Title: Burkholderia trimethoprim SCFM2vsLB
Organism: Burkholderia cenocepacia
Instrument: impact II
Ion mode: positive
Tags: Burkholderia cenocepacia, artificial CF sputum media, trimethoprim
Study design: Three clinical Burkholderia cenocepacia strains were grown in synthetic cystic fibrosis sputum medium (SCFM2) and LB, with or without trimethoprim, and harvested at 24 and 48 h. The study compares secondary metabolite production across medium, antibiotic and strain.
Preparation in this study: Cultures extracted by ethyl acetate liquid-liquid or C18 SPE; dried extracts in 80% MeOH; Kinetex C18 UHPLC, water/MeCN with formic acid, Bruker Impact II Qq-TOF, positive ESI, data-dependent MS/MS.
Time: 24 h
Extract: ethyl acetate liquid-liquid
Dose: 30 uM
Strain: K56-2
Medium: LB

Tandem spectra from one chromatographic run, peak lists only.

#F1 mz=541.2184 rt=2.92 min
251.0827 [1.00]
267.0477 [0.11]
313.1273 [0.21]

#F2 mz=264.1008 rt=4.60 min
91.0533 [0.10]
160.0507 [0.07]
217.0757 [0.10]
262.0970 [0.26]
264.1010 [1.00]

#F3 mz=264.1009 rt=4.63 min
91.0540 [0.11]
120.0795 [0.14]
182.0492 [0.13]
217.0750 [0.16]
262.0971 [0.44]
264.1008 [1.00]

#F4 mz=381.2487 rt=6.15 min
137.1061 [0.05]
157.0959 [0.08]
199.1436 [1.00]
381.2490 [0.33]

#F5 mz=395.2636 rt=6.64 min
140.0942 [0.06]
157.0966 [0.11]
177.1377 [0.11]
213.1592 [1.00]
395.2648 [0.34]

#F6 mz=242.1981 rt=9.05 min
81.0330 [0.06]
84.0439 [1.00]
88.0755 [0.14]
99.0913 [0.04]
112.0754 [0.54]
125.0960 [0.11]
143.1061 [0.05]
155.1298 [0.31]
225.1954 [0.12]

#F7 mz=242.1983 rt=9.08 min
84.0438 [1.00]
88.0749 [0.13]
112.0751 [0.58]
125.0956 [0.12]
155.1299 [0.33]
225.1959 [0.14]

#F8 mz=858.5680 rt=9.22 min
312.1587 [0.43]
313.1621 [0.06]
330.1693 [0.28]
348.1795 [0.07]
384.2036 [0.08]
397.2110 [0.14]
399.2262 [0.07]
411.2263 [0.05]
468.2971 [0.07]
512.3106 [0.43]
555.3652 [0.25]
585.3636 [1.00]

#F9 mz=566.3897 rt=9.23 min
95.0339 [0.04]
157.1454 [0.05]
179.1273 [0.23]
211.1172 [0.10]
223.1410 [0.21]
244.2139 [0.15]
266.1958 [0.10]
296.1936 [1.00]
297.1967 [0.08]

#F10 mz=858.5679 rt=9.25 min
283.1686 [0.04]
312.1586 [0.44]
313.1609 [0.06]
330.1695 [0.31]
348.1795 [0.08]
384.2039 [0.08]
397.2113 [0.15]
399.2271 [0.06]
411.2283 [0.05]
468.2978 [0.06]
512.3110 [0.45]
555.3661 [0.27]
585.3634 [1.00]

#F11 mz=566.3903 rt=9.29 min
95.0336 [0.04]
157.1456 [0.06]
179.1273 [0.25]
211.1172 [0.10]
223.1409 [0.21]
244.2139 [0.17]
266.1958 [0.10]
296.1935 [1.00]
297.1966 [0.08]

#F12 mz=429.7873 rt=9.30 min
73.0513 [0.06]
86.0594 [0.19]
100.0755 [0.09]
128.1072 [0.06]
157.1456 [0.48]
211.0748 [0.07]
227.2111 [0.24]
229.0850 [0.06]
244.2137 [1.00]
282.1605 [0.11]
312.1590 [0.31]
330.1697 [0.24]
348.1796 [0.13]
